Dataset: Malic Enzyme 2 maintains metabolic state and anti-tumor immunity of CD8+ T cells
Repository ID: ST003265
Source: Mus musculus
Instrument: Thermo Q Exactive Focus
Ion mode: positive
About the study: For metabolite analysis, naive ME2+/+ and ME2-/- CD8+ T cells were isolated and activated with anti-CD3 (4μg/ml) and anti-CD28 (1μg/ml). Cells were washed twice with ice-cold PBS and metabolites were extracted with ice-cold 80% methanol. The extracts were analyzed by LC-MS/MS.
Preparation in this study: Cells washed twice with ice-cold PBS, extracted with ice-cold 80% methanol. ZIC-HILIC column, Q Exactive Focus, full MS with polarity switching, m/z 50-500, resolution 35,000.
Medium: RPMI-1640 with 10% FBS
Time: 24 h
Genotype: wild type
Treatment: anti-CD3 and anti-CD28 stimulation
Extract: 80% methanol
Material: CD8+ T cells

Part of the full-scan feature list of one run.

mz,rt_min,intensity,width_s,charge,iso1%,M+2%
75.100,13.81,2.3e5,82,-,-,-
245.186,13.81,2.1e5,11,-,-,-
360.324,13.81,1.4e5,8,-,-,-
247.024,13.81,1.4e5,7,-,-,-
290.988,13.81,1.4e5,11,-,-,-
269.006,13.81,1.1e5,8,-,-,-
90.055,13.84,2.2e6,4,-,-,-
76.039,13.84,1.9e6,8,-,-,-
84.044,13.84,1.6e6,49,-,-,-
239.001,13.84,9.3e5,16,-,-,-
174.007,13.84,6.7e5,9,-,-,-
194.102,13.84,4.8e5,13,-,-,-
359.124,13.84,4.4e5,53,-,-,-
195.989,13.84,2.9e5,9,-,-,-
297.022,13.84,2.9e5,21,-,-,-
87.092,13.84,2.7e5,39,-,-,-
263.038,13.84,2.6e5,14,-,-,-
430.162,13.84,2.5e5,40,-,-,-
158.030,13.84,2.3e5,8,-,-,-
384.089,13.84,2.3e5,5,-,-,-
161.024,13.84,2.1e5,9,-,-,-
282.037,13.84,2.1e5,8,-,-,-
250.993,13.84,2.1e5,7,-,-,-
211.000,13.84,2.0e5,8,-,-,-
83.060,13.84,1.9e5,147,-,-,-
260.055,13.84,1.8e5,7,-,-,-
225.016,13.84,1.7e5,11,-,-,-
126.022,13.84,1.5e5,48,-,-,-
175.119,13.84,1.4e5,21,-,-,-
192.018,13.84,1.2e5,7,-,-,-
359.026,13.84,1.2e5,13,-,-,-
235.982,13.84,1.2e5,14,-,-,-
213.022,13.84,1.2e5,12,-,-,-
215.034,13.84,1.1e5,7,-,-,-
666.132,13.86,6.3e5,6,-,-,-
176.092,13.86,2.9e5,9,-,-,-
72.044,13.86,2.2e5,5,-,-,-
133.134,13.86,2.1e5,60,-,-,-
263.074,13.86,2.0e5,11,-,-,-
307.079,13.86,2.0e5,16,-,-,-
234.181,13.86,1.7e5,36,-,-,-
139.998,13.86,1.7e5,12,-,-,-
153.979,13.86,1.3e5,8,-,-,-
217.129,13.88,1.7e6,6,1,12,-
365.105,13.88,9.9e5,11,-,-,-
155.043,13.88,6.7e5,11,-,-,-
177.025,13.88,4.8e5,10,-,-,-
184.045,13.88,4.3e5,69,-,-,-
131.118,13.88,3.7e5,10,-,-,-
288.065,13.88,3.5e5,14,-,-,-
112.978,13.88,3.1e5,52,-,-,-
139.123,13.88,2.2e5,63,-,-,-
159.016,13.88,2.1e5,47,-,-,-
241.049,13.88,1.7e5,8,-,-,-
175.108,13.88,1.2e5,8,-,-,-
147.113,13.88,1.2e5,8,-,-,-
355.011,13.90,5.5e5,4,-,-,-
328.057,13.90,5.0e5,12,-,-,-
353.074,13.90,4.9e5,5,-,-,-
214.006,13.90,4.1e5,5,-,-,-
376.040,13.90,3.8e5,5,-,-,-
382.057,13.90,3.0e5,5,-,-,-
359.091,13.90,2.8e5,6,-,-,-
267.026,13.90,2.2e5,14,-,-,-
346.060,13.90,2.1e5,11,-,-,-
340.043,13.90,1.9e5,14,-,-,-
231.029,13.90,1.7e5,5,-,-,-
339.059,13.90,1.6e5,6,-,-,-
283.021,13.90,1.3e5,6,-,-,-
317.077,13.90,1.3e5,5,-,-,-
151.048,13.92,1.9e6,9,-,-,-
152.032,13.92,1.5e6,10,-,-,-
171.149,13.92,1.1e6,66,-,-,-
354.058,13.92,1.1e6,5,-,-,-
156.102,13.92,8.7e5,8,-,-,-
360.075,13.92,6.1e5,5,-,-,-
331.092,13.92,5.6e5,5,-,-,-
174.185,13.92,4.9e5,92,-,-,-
226.050,13.92,4.9e5,14,-,-,-
315.127,13.92,4.5e5,4,-,-,-
377.024,13.92,3.5e5,5,-,-,-
345.084,13.92,2.8e5,10,-,-,-
501.111,13.92,2.3e5,5,-,-,-
249.016,13.92,1.9e5,9,-,-,-
337.109,13.92,1.5e5,5,-,-,-
148.073,13.92,1.2e5,8,-,-,-
333.060,13.94,2.3e6,6,-,-,-
352.055,13.94,1.8e6,6,-,-,-
192.024,13.94,1.6e6,6,-,-,-
332.076,13.94,1.5e6,5,-,-,-
170.042,13.94,1.4e6,5,-,-,-
355.042,13.94,8.1e5,5,-,-,-
245.044,13.94,7.7e5,10,-,-,-
374.037,13.94,6.3e5,6,-,-,-
150.065,13.94,6.3e5,6,-,-,-
101.071,13.94,5.7e5,12,-,-,-
333.086,13.94,4.4e5,30,-,-,-
514.089,13.94,3.7e5,6,-,-,-
537.055,13.94,3.2e5,5,-,-,-
268.010,13.94,3.1e5,5,-,-,-
318.061,13.94,3.1e5,9,-,-,-
186.007,13.94,3.0e5,5,-,-,-
536.071,13.94,3.0e5,5,-,-,-
149.081,13.94,2.4e5,7,-,-,-
132.054,13.94,2.4e5,6,-,-,-
228.037,13.94,2.4e5,5,-,-,-
316.099,13.94,2.2e5,5,-,-,-
201.026,13.94,2.1e5,27,-,-,-
89.071,13.94,2.1e5,146,-,-,-
89.060,13.94,1.3e5,129,-,-,-
174.087,13.94,1.1e5,9,-,-,-
744.038,13.95,1.1e5,4,-,-,-
227.034,13.96,2.4e6,6,-,-,-
131.053,13.96,2.1e6,6,-,-,-
86.060,13.96,1.9e6,6,-,-,-
179.048,13.96,1.5e6,6,-,-,-
493.091,13.96,1.5e6,5,-,-,-
309.089,13.96,8.5e5,6,-,-,-
279.159,13.96,8.2e5,335,-,-,-
233.059,13.96,7.9e5,6,-,-,-
246.028,13.96,7.2e5,6,-,-,-
167.022,13.96,7.0e5,6,-,-,-
85.048,13.96,6.7e5,6,-,-,-
492.107,13.96,6.6e5,6,-,-,-
230.051,13.96,6.5e5,6,-,-,-
615.175,13.96,6.0e5,5,-,-,-
291.064,13.96,5.1e5,6,-,-,-
653.121,13.96,5.1e5,5,-,-,-
120.102,13.96,5.0e5,118,-,-,-
186.016,13.96,4.9e5,5,-,-,-
182.190,13.96,4.3e5,145,-,-,-
204.018,13.96,4.3e5,10,-,-,-
85.028,13.96,3.4e5,6,-,-,-
149.057,13.96,3.1e5,5,-,-,-
381.079,13.96,2.9e5,9,-,-,-
344.031,13.96,2.6e5,9,-,-,-
377.033,13.96,2.5e5,5,-,-,-
129.102,13.96,2.2e5,5,-,-,-
111.092,13.96,1.9e5,76,-,-,-
498.124,13.96,1.8e5,5,-,-,-
168.006,13.96,1.8e5,8,-,-,-
364.048,13.96,1.8e5,5,-,-,-
376.049,13.96,1.8e5,5,-,-,-
741.060,13.96,1.3e5,4,1,28,67
744.388,13.96,1.1e5,3,3,72,-
207.998,13.98,1.3e6,6,-,-,-
207.014,13.98,9.4e5,8,-,-,-
310.095,13.98,9.3e5,6,-,-,-
390.011,13.98,8.4e5,6,-,-,-
114.091,13.98,5.2e5,173,-,-,-
76.022,13.98,3.8e5,5,-,-,-
810.133,13.98,2.9e5,6,-,-,-
162.022,13.98,2.9e5,5,-,-,-
229.980,13.98,2.6e5,6,-,-,-
375.098,13.98,2.6e5,5,-,-,-
245.059,13.98,2.2e5,5,-,-,-
134.064,13.98,2.1e5,8,-,-,-
172.144,13.98,1.9e5,74,-,-,-
407.982,13.98,1.9e5,5,-,-,-
199.180,13.98,1.9e5,130,-,-,-
77.023,13.98,1.8e5,5,-,-,-
392.998,13.98,1.5e5,5,-,-,-
130.159,13.98,1.3e5,5,-,-,-
287.222,13.98,1.1e5,5,-,-,-
223.972,14.00,1.7e6,5,-,-,-
421.958,14.00,1.4e6,5,1,9,-
405.985,14.00,1.3e6,6,-,-,-
171.017,14.00,7.5e5,8,-,-,-
245.954,14.00,5.8e5,5,-,-,-
261.928,14.00,5.0e5,5,-,-,-
386.001,14.00,4.8e5,7,-,-,-
383.994,14.00,4.0e5,8,-,-,-
225.970,14.00,3.1e5,4,-,-,-
119.085,14.00,1.7e5,25,-,-,-
241.974,14.00,1.5e5,8,-,-,-
138.968,14.00,1.4e5,10,-,-,-
222.988,14.03,1.5e6,8,-,-,-
106.050,14.03,1.2e6,12,-,-,-
87.055,14.03,7.8e5,11,-,-,-
192.998,14.03,6.3e5,10,-,-,-
423.956,14.03,3.2e5,7,-,-,-
385.006,14.03,3.0e5,8,-,-,-
224.986,14.03,2.3e5,8,-,-,-
613.159,14.03,1.6e5,11,-,-,-
304.248,14.03,1.3e5,13,-,-,-
244.970,14.03,1.3e5,7,-,-,-
415.963,14.03,1.3e5,5,-,-,-
208.972,14.05,2.0e6,12,-,-,-
88.039,14.05,1.9e6,4,-,-,-
241.155,14.05,1.7e6,8,-,-,-
210.940,14.05,2.7e5,13,-,-,-
210.971,14.05,2.6e5,8,-,-,-
231.029,14.05,2.5e5,10,-,-,-
260.944,14.05,2.2e5,6,-,-,-
268.985,14.05,1.8e5,7,-,-,-
126.022,14.05,1.1e5,11,-,-,-
232.013,14.07,6.4e5,8,-,-,-
181.962,14.07,6.3e5,8,-,-,-
269.969,14.07,6.2e5,10,-,-,-
364.976,14.07,3.8e5,7,-,-,-
440.888,14.07,3.4e5,8,-,-,-
246.928,14.07,2.9e5,14,-,-,-
379.966,14.07,2.8e5,7,-,-,-
242.158,14.07,2.4e5,7,-,-,-
250.974,14.07,2.2e5,10,-,-,-
382.948,14.07,2.2e5,7,-,-,-
289.903,14.07,2.0e5,10,-,-,-
305.029,14.07,2.0e5,6,-,-,-
178.009,14.07,1.9e5,7,-,-,-
248.896,14.07,1.9e5,14,-,-,-
70.029,14.07,1.8e5,8,-,-,-
129.139,14.07,1.5e5,10,-,-,-
192.930,14.07,1.5e5,7,-,-,-
195.981,14.07,1.4e5,8,-,-,-
219.917,14.07,1.4e5,7,-,-,-
253.991,14.07,1.3e5,8,-,-,-
193.982,14.10,2.1e6,10,-,-,-
231.938,14.10,1.9e6,10,-,-,-
116.034,14.10,1.9e6,8,-,-,-
303.879,14.10,1.6e6,14,-,-,-
287.905,14.10,8.8e5,11,-,-,-
418.906,14.10,8.6e5,8,-,-,-
380.950,14.10,8.5e5,7,-,-,-
74.024,14.10,7.7e5,8,-,-,-
307.925,14.10,5.4e5,10,-,-,-
305.877,14.10,5.0e5,11,-,-,-
456.862,14.10,5.0e5,7,-,-,-
213.018,14.10,5.0e5,8,-,-,-
402.932,14.10,4.8e5,7,-,-,-
265.914,14.10,3.7e5,8,-,-,-
345.889,14.10,3.2e5,13,-,-,-
376.933,14.10,3.2e5,28,-,-,-
233.936,14.10,3.1e5,8,-,-,-
387.822,14.10,2.7e5,11,-,-,-
420.903,14.10,2.6e5,7,-,-,-
347.860,14.10,2.5e5,10,-,-,-
215.964,14.10,2.3e5,8,-,-,-
342.985,14.10,2.3e5,7,-,-,-
380.941,14.10,2.1e5,7,-,-,-
329.915,14.10,2.0e5,10,-,-,-
216.035,14.10,1.8e5,8,-,-,-
418.897,14.10,1.7e5,6,-,-,-
363.891,14.10,1.7e5,7,-,-,-
353.877,14.10,1.7e5,6,-,-,-
170.092,14.10,1.6e5,6,-,-,-
458.859,14.10,1.5e5,6,-,-,-
447.825,14.10,1.5e5,7,-,-,-
565.138,14.10,1.4e5,6,-,-,-
371.848,14.10,1.3e5,8,-,-,-
569.763,14.10,1.2e5,7,-,-,-
469.807,14.10,1.2e5,6,-,-,-
405.901,14.10,1.2e5,6,-,-,-
310.908,14.10,1.2e5,11,-,-,-
104.107,14.12,1.7e6,7,-,-,-
230.922,14.12,8.9e5,6,-,-,-
236.992,14.12,4.6e5,6,-,-,-
369.850,14.12,4.5e5,13,-,-,-
394.043,14.12,4.5e5,4,-,-,-
184.073,14.12,3.7e5,6,-,-,-
425.817,14.12,2.4e5,10,-,-,-
403.826,14.12,2.2e5,13,-,-,-
159.168,14.12,2.1e5,22,-,-,-
496.854,14.12,1.7e5,6,-,-,-
201.026,14.12,1.6e5,29,-,-,-
271.931,14.12,1.5e5,8,-,-,-
512.828,14.12,1.5e5,6,-,-,-
547.781,14.12,1.1e5,9,-,-,-
385.824,14.14,8.0e5,11,-,-,-
507.762,14.14,1.7e5,10,-,-,-
348.864,14.14,1.4e5,10,-,-,-
317.115,14.17,8.0e5,28,-,-,-
441.791,14.17,2.5e5,13,-,-,-
136.936,14.17,2.3e5,6,-,-,-
485.781,14.17,1.7e5,11,-,-,-
664.116,14.17,1.6e5,19,-,-,-
139.123,14.17,1.4e5,7,-,-,-
647.737,14.17,1.3e5,9,-,-,-
130.159,14.17,1.1e5,6,-,-,-
177.033,14.19,2.2e6,7,-,-,-
291.975,14.19,1.7e6,6,-,-,-
399.013,14.19,1.6e6,7,-,-,-
436.969,14.19,8.4e5,7,-,-,-
198.052,14.19,5.5e5,6,-,-,-
101.060,14.19,4.1e5,8,-,-,-
441.188,14.19,4.0e5,28,-,-,-
323.102,14.19,4.0e5,7,-,-,-
355.092,14.19,3.6e5,6,-,-,-
383.039,14.19,3.3e5,6,-,-,-
345.084,14.19,2.9e5,7,-,-,-
234.840,14.19,2.8e5,18,-,-,-
268.878,14.19,2.4e5,6,-,-,-
236.941,14.19,2.0e5,19,-,-,-
474.925,14.19,1.9e5,7,-,-,-
430.766,14.19,1.4e5,19,-,-,-
608.089,14.22,2.4e6,6,1,19,-
646.045,14.22,2.2e6,6,1,23,-
158.165,14.22,1.9e6,24,-,-,-
72.081,14.22,1.7e6,13,-,-,-
392.906,14.22,1.4e6,20,-,-,-
684.001,14.22,1.1e6,7,-,-,-
721.957,14.22,5.7e5,6,-,-,-
432.841,14.22,5.0e5,17,-,-,-
442.965,14.22,3.7e5,6,-,-,-
318.918,14.22,3.5e5,20,-,-,-
314.845,14.22,3.2e5,18,-,-,-
374.800,14.22,3.0e5,18,-,-,-
198.089,14.22,2.6e5,6,-,-,-
139.915,14.22,2.5e5,25,-,-,-
189.052,14.22,2.4e5,29,-,-,-
156.042,14.22,2.2e5,20,-,-,-
176.103,14.22,1.9e5,6,-,-,-
222.900,14.22,1.8e5,15,-,-,-
416.867,14.22,1.7e5,21,-,-,-
214.059,14.22,1.7e5,6,-,-,-
219.946,14.22,1.6e5,14,-,-,-
189.179,14.22,1.6e5,22,-,-,-
470.701,14.22,1.6e5,7,-,-,-
530.818,14.22,1.5e5,11,-,-,-
143.036,14.22,1.5e5,11,-,-,-
234.181,14.22,1.5e5,19,-,-,-
376.297,14.22,1.5e5,13,-,-,-
514.700,14.22,1.4e5,7,-,-,-
302.905,14.22,1.4e5,18,-,-,-
276.880,14.22,1.3e5,15,-,-,-
316.920,14.24,1.7e6,20,-,-,-
146.165,14.24,1.4e6,24,-,-,-
196.952,14.24,1.1e6,26,-,-,-
334.892,14.24,1.1e6,15,-,-,-
350.896,14.24,9.9e5,18,-,-,-
236.887,14.24,8.1e5,24,-,-,-
334.864,14.24,6.7e5,18,-,-,-
348.070,14.24,6.5e5,7,-,-,-
278.951,14.24,5.6e5,22,-,-,-
220.941,14.24,5.0e5,24,-,-,-
156.149,14.24,4.7e5,30,-,-,-
154.942,14.24,4.1e5,28,-,-,-
390.831,14.24,4.0e5,14,-,-,-
233.078,14.24,3.3e5,28,-,-,-
112.896,14.24,3.2e5,22,-,-,-
386.026,14.24,2.9e5,10,-,-,-
356.855,14.24,2.9e5,17,-,-,-
136.937,14.24,2.9e5,7,-,-,-
414.897,14.24,2.8e5,17,-,-,-
394.904,14.24,2.7e5,18,-,-,-
334.922,14.24,2.4e5,28,-,-,-
333.897,14.24,2.2e5,14,-,-,-
429.240,14.24,2.1e5,25,-,-,-
280.950,14.24,2.0e5,22,-,-,-
414.735,14.24,1.7e5,8,-,-,-
336.862,14.24,1.6e5,7,-,-,-
276.850,14.24,1.5e5,11,-,-,-
360.026,14.24,1.5e5,11,-,-,-
393.910,14.24,1.4e5,8,-,-,-
237.919,14.24,1.4e5,17,-,-,-
204.927,14.24,1.3e5,21,-,-,-
163.133,14.24,1.3e5,8,-,-,-
90.055,14.24,1.2e5,6,-,-,-
235.920,14.26,5.2e5,17,-,-,-
278.862,14.26,3.2e5,15,-,-,-
396.790,14.26,2.9e5,18,-,-,-
178.879,14.26,2.6e5,18,-,-,-
472.776,14.26,1.9e5,14,-,-,-
354.774,14.26,1.4e5,11,-,-,-
114.066,14.26,1.4e5,18,-,-,-
416.742,14.26,1.3e5,7,-,-,-
320.877,14.26,1.2e5,11,-,-,-
196.868,14.28,2.0e6,7,-,-,-
350.754,14.28,1.6e6,7,-,-,-
252.835,14.28,1.0e6,7,-,-,-
406.721,14.28,8.3e5,7,-,-,-
270.807,14.28,7.9e5,7,-,-,-
366.786,14.28,7.0e5,5,-,-,-
352.752,14.28,6.3e5,7,-,-,-
408.796,14.28,4.5e5,5,-,-,-
176.882,14.28,4.3e5,8,-,-,-
448.731,14.28,3.1e5,5,-,-,-
295.933,14.28,2.4e5,20,-,-,-
124.923,14.28,2.4e5,21,-,-,-
316.817,14.28,2.1e5,16,-,-,-
398.788,14.28,1.7e5,11,-,-,-
194.905,14.28,1.5e5,13,-,-,-
510.741,14.28,1.3e5,10,-,-,-
512.711,14.28,1.2e5,10,-,-,-
179.877,14.28,1.2e5,7,-,-,-
310.819,14.31,6.6e5,5,-,-,-
372.829,14.31,5.8e5,14,-,-,-
334.781,14.31,5.8e5,7,-,-,-
177.879,14.31,5.1e5,17,-,-,-
274.852,14.31,4.9e5,15,-,-,-
292.882,14.31,4.4e5,15,-,-,-
318.878,14.31,4.1e5,15,-,-,-
390.747,14.31,3.4e5,5,-,-,-
488.666,14.31,3.2e5,5,-,-,-
470.806,14.31,2.8e5,11,-,-,-
374.827,14.31,2.3e5,14,-,-,-
428.796,14.31,2.2e5,13,-,-,-
352.894,14.31,2.1e5,20,-,-,-
254.917,14.31,2.0e5,20,-,-,-
472.786,14.31,1.7e5,11,-,-,-
277.105,14.31,1.6e5,14,-,-,-
